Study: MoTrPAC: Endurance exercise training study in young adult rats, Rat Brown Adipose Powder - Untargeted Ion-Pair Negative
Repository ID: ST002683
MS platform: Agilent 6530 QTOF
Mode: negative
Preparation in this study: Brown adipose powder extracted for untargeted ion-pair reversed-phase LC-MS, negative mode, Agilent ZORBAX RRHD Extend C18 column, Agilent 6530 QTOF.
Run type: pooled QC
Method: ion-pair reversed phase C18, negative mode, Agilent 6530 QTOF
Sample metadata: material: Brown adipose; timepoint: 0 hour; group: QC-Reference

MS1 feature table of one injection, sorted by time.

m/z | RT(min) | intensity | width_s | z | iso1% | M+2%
362.291 | 5.59 | 4.8e3 | 5 | - | - | -
241.082 | 5.59 | 3.6e3 | 4 | - | - | -
371.006 | 5.59 | 2.3e3 | 6 | - | - | -
409.961 | 5.59 | 2.0e3 | 44 | - | - | -
464.917 | 5.59 | 1.9e3 | 16 | - | - | -
372.964 | 5.60 | 5.4e3 | 5 | - | - | -
355.041 | 5.60 | 4.1e3 | 6 | - | - | -
586.935 | 5.60 | 2.2e3 | 28 | - | - | -
485.033 | 5.62 | 3.7e3 | 7 | 1 | 47 | -
433.177 | 5.62 | 3.1e3 | 6 | - | - | -
373.991 | 5.62 | 2.7e3 | 60 | - | - | -
165.140 | 5.62 | 2.7e3 | 4 | - | - | -
368.920 | 5.62 | 2.5e3 | 6 | - | - | -
258.982 | 5.62 | 2.4e3 | 6 | - | - | -
258.865 | 5.64 | 3.0e3 | 8 | - | - | -
207.967 | 5.64 | 2.5e3 | 12 | - | - | -
587.928 | 5.64 | 1.9e3 | 12 | - | - | -
390.966 | 5.65 | 3.6e3 | 11 | - | - | -
504.934 | 5.65 | 3.2e3 | 53 | - | - | -
410.938 | 5.65 | 2.7e3 | 21 | - | - | -
432.951 | 5.65 | 1.9e3 | 21 | - | - | -
232.976 | 5.67 | 7.9e3 | 37 | - | - | -
118.925 | 5.67 | 4.9e3 | 25 | - | - | -
462.924 | 5.67 | 3.1e3 | 35 | - | - | -
476.945 | 5.67 | 2.2e3 | 9 | - | - | -
449.918 | 5.67 | 2.2e3 | 12 | - | - | -
730.202 | 5.69 | 4.0e3 | 6 | 1 | 29 | -
377.002 | 5.69 | 2.4e3 | 7 | - | - | -
748.125 | 5.70 | 4.0e3 | 6 | 1 | 47 | -
406.097 | 5.70 | 2.5e3 | 6 | - | - | -
514.959 | 5.70 | 2.0e3 | 12 | - | - | -
452.953 | 5.70 | 1.9e3 | 9 | - | - | -
303.953 | 5.72 | 4.6e3 | 7 | - | - | -
156.944 | 5.72 | 1.9e3 | 33 | - | - | -
173.010 | 5.74 | 6.3e3 | 6 | - | - | -
511.027 | 5.74 | 4.3e3 | 4 | - | - | -
475.008 | 5.74 | 4.0e3 | 6 | - | - | -
363.973 | 5.74 | 3.7e3 | 7 | - | - | -
496.025 | 5.74 | 2.9e3 | 4 | - | - | -
142.998 | 5.74 | 2.8e3 | 7 | - | - | -
445.976 | 5.74 | 2.7e3 | 7 | - | - | -
99.009 | 5.74 | 2.6e3 | 4 | - | - | -
288.950 | 5.74 | 2.5e3 | 9 | - | - | -
554.985 | 5.74 | 2.3e3 | 7 | - | - | -
347.024 | 5.74 | 2.3e3 | 5 | - | - | -
557.992 | 5.74 | 2.3e3 | 6 | - | - | -
481.030 | 5.74 | 2.1e3 | 7 | - | - | -
434.987 | 5.74 | 2.0e3 | 4 | - | - | -
330.999 | 5.74 | 1.9e3 | 5 | - | - | -
352.979 | 5.74 | 1.9e3 | 12 | - | - | -
440.106 | 5.75 | 7.9e3 | 5 | - | - | -
481.954 | 5.75 | 5.5e3 | 6 | - | - | -
302.067 | 5.75 | 4.6e3 | 6 | - | - | -
263.994 | 5.75 | 4.6e3 | 41 | - | - | -
399.028 | 5.75 | 4.1e3 | 6 | - | - | -
117.929 | 5.75 | 3.8e3 | 13 | - | - | -
464.033 | 5.75 | 3.6e3 | 4 | - | - | -
380.029 | 5.75 | 3.4e3 | 6 | - | - | -
493.017 | 5.75 | 3.0e3 | 4 | - | - | -
521.046 | 5.75 | 3.0e3 | 6 | - | - | -
586.098 | 5.75 | 2.3e3 | 4 | - | - | -
597.031 | 5.75 | 2.2e3 | 5 | - | - | -
532.933 | 5.75 | 2.1e3 | 7 | - | - | -
112.988 | 5.75 | 2.0e3 | 7 | - | - | -
312.095 | 5.75 | 2.0e3 | 4 | - | - | -
612.921 | 5.75 | 1.9e3 | 7 | - | - | -
289.993 | 5.77 | 2.3e3 | 29 | - | - | -
436.944 | 5.77 | 2.0e3 | 11 | - | - | -
398.881 | 5.79 | 2.0e3 | 16 | - | - | -
422.932 | 5.82 | 4.3e3 | 44 | - | - | -
415.980 | 5.82 | 3.4e3 | 47 | - | - | -
451.951 | 5.82 | 2.0e3 | 20 | - | - | -
366.925 | 5.82 | 2.0e3 | 10 | - | - | -
251.974 | 5.84 | 6.0e3 | 43 | - | - | -
464.922 | 5.84 | 2.4e3 | 13 | - | - | -
306.083 | 5.84 | 2.2e3 | 4 | - | - | -
161.943 | 5.84 | 1.9e3 | 19 | - | - | -
115.921 | 5.85 | 5.5e3 | 14 | - | - | -
100.934 | 5.85 | 5.2e3 | 22 | - | - | -
201.958 | 5.85 | 3.9e3 | 7 | - | - | -
131.945 | 5.85 | 3.1e3 | 10 | - | - | -
209.963 | 5.85 | 3.1e3 | 39 | - | - | -
211.959 | 5.85 | 2.9e3 | 24 | - | - | -
367.916 | 5.85 | 2.9e3 | 10 | - | - | -
159.943 | 5.85 | 2.9e3 | 4 | - | - | -
133.924 | 5.85 | 2.1e3 | 13 | - | - | -
131.929 | 5.85 | 2.1e3 | 7 | - | - | -
114.934 | 5.85 | 2.0e3 | 20 | - | - | -
264.041 | 5.85 | 1.9e3 | 4 | - | - | -
102.976 | 5.87 | 6.8e3 | 13 | - | - | -
119.036 | 5.87 | 4.5e3 | 6 | - | - | -
440.046 | 5.87 | 3.2e3 | 11 | 1 | 45 | -
454.064 | 5.87 | 2.4e3 | 4 | - | - | -
321.964 | 5.89 | 2.5e3 | 6 | - | - | -
103.921 | 5.89 | 2.4e3 | 7 | - | - | -
308.100 | 5.90 | 7.0e3 | 8 | 1 | 16 | -
362.292 | 5.90 | 3.1e3 | 5 | - | - | -
308.957 | 5.90 | 2.7e3 | 6 | - | - | -
632.204 | 5.92 | 2.8e3 | 6 | - | - | -
228.945 | 5.94 | 4.4e3 | 11 | - | - | -
290.946 | 5.94 | 4.2e3 | 10 | - | - | -
383.048 | 5.94 | 3.5e3 | 6 | - | - | -
401.058 | 5.94 | 2.9e3 | 7 | - | - | -
396.116 | 5.94 | 2.5e3 | 11 | - | - | -
419.067 | 5.94 | 2.1e3 | 7 | - | - | -
344.970 | 5.94 | 1.9e3 | 5 | - | - | -
129.021 | 5.95 | 7.7e3 | 6 | - | - | -
196.896 | 5.95 | 5.8e3 | 7 | - | - | -
87.010 | 5.95 | 5.5e3 | 9 | - | - | -
759.725 | 5.95 | 4.5e3 | 4 | - | - | -
582.068 | 5.95 | 4.5e3 | 5 | - | - | -
316.036 | 5.95 | 3.9e3 | 6 | - | - | -
57.036 | 5.95 | 2.9e3 | 5 | - | - | -
288.998 | 5.95 | 2.5e3 | 6 | - | - | -
800.004 | 5.95 | 2.2e3 | 5 | - | - | -
680.045 | 5.95 | 2.0e3 | 5 | - | - | -
532.842 | 5.97 | 8.1e3 | 6 | - | - | -
744.760 | 5.97 | 7.0e3 | 5 | - | - | -
384.253 | 5.97 | 6.1e3 | 5 | - | - | -
624.801 | 5.97 | 5.8e3 | 5 | - | - | -
428.848 | 5.97 | 5.0e3 | 6 | - | - | -
630.818 | 5.97 | 4.9e3 | 5 | - | - | -
646.784 | 5.97 | 4.5e3 | 6 | - | - | -
101.026 | 5.97 | 4.3e3 | 5 | - | - | -
228.948 | 5.97 | 4.2e3 | 8 | - | - | -
618.163 | 5.97 | 3.5e3 | 5 | - | - | -
750.775 | 5.97 | 3.2e3 | 6 | - | - | -
1017.972 | 5.97 | 3.0e3 | 5 | - | - | -
406.077 | 5.97 | 2.9e3 | 5 | - | - | -
163.026 | 5.97 | 2.9e3 | 6 | - | - | -
842.738 | 5.97 | 2.8e3 | 5 | - | - | -
446.822 | 5.97 | 2.4e3 | 5 | - | - | -
242.036 | 5.97 | 2.4e3 | 4 | - | - | -
762.732 | 5.97 | 2.1e3 | 5 | - | - | -
103.005 | 5.97 | 2.0e3 | 5 | - | - | -
216.930 | 5.99 | 7.8e3 | 5 | - | - | -
198.920 | 5.99 | 2.7e3 | 4 | - | - | -
330.873 | 5.99 | 2.4e3 | 6 | - | - | -
434.865 | 6.00 | 4.8e3 | 7 | - | - | -
652.800 | 6.00 | 3.8e3 | 6 | - | - | -
548.808 | 6.00 | 3.1e3 | 7 | - | - | -
611.145 | 6.00 | 3.1e3 | 12 | 1 | 39 | -
864.720 | 6.00 | 2.6e3 | 7 | - | - | -
962.696 | 6.00 | 2.0e3 | 6 | - | - | -
336.890 | 6.00 | 2.0e3 | 8 | - | - | -
766.741 | 6.02 | 2.2e3 | 7 | - | - | -
554.825 | 6.02 | 1.9e3 | 7 | - | - | -
456.011 | 6.05 | 7.0e3 | 8 | 1 | 42 | 79
137.892 | 6.05 | 5.6e3 | 8 | - | - | -
436.944 | 6.05 | 3.7e3 | 9 | - | - | -
438.942 | 6.05 | 3.1e3 | 7 | - | - | -
132.900 | 6.07 | 6.2e3 | 15 | - | - | -
74.940 | 6.07 | 2.4e3 | 21 | - | - | -
403.944 | 6.07 | 2.0e3 | 15 | - | - | -
162.842 | 6.15 | 1.9e3 | 14 | - | - | -
92.928 | 6.17 | 4.5e3 | 12 | - | - | -
94.925 | 6.17 | 2.5e3 | 13 | - | - | -
153.869 | 6.18 | 7.7e3 | 17 | - | - | -
957.970 | 6.22 | 6.4e3 | 22 | - | - | -
155.866 | 6.22 | 4.9e3 | 19 | - | - | -
146.866 | 6.22 | 2.9e3 | 14 | - | - | -
144.869 | 6.25 | 3.6e3 | 11 | - | - | -
154.870 | 6.25 | 2.0e3 | 19 | - | - | -
299.007 | 6.32 | 3.8e3 | 4 | - | - | -
59.014 | 6.32 | 3.4e3 | 4 | - | - | -
381.009 | 6.32 | 2.0e3 | 4 | - | - | -
359.027 | 6.33 | 5.0e3 | 3 | - | - | -
329.016 | 6.33 | 3.4e3 | 3 | - | - | -
146.983 | 6.33 | 2.7e3 | 3 | - | - | -
92.035 | 6.37 | 2.3e3 | 10 | - | - | -
197.808 | 6.38 | 5.7e3 | 6 | - | - | -
195.811 | 6.38 | 4.0e3 | 6 | - | - | -
199.805 | 6.38 | 2.7e3 | 5 | - | - | -
370.224 | 6.40 | 2.6e3 | 8 | 1 | 31 | -
231.968 | 6.40 | 2.4e3 | 11 | - | - | -
406.318 | 6.43 | 4.5e3 | 7 | 1 | 37 | -
643.076 | 6.43 | 2.2e3 | 8 | - | - | -
531.062 | 6.45 | 8.0e3 | 7 | 1 | 18 | -
437.022 | 6.45 | 5.3e3 | 6 | - | - | -
325.008 | 6.45 | 4.6e3 | 7 | - | - | -
422.058 | 6.45 | 4.4e3 | 5 | - | - | -
310.045 | 6.45 | 3.5e3 | 10 | - | - | -
204.048 | 6.45 | 3.4e3 | 9 | - | - | -
352.062 | 6.45 | 3.1e3 | 7 | - | - | -
428.073 | 6.45 | 3.1e3 | 4 | - | - | -
549.035 | 6.45 | 2.5e3 | 5 | - | - | -
316.061 | 6.45 | 2.3e3 | 6 | - | - | -
439.017 | 6.45 | 2.3e3 | 7 | - | - | -
495.033 | 6.45 | 2.1e3 | 7 | - | - | -
346.990 | 6.47 | 7.7e3 | 4 | 1 | 15 | 41
471.041 | 6.47 | 6.5e3 | 5 | - | - | -
501.052 | 6.47 | 6.3e3 | 6 | - | - | -
240.049 | 6.47 | 6.1e3 | 5 | - | - | -
395.055 | 6.47 | 5.1e3 | 6 | - | - | -
459.005 | 6.47 | 4.4e3 | 6 | - | - | -
283.041 | 6.47 | 4.0e3 | 7 | - | - | -
526.171 | 6.47 | 3.9e3 | 6 | - | - | -
458.060 | 6.47 | 3.3e3 | 6 | - | - | -
346.046 | 6.47 | 3.0e3 | 5 | - | - | -
426.993 | 6.47 | 2.8e3 | 10 | - | - | -
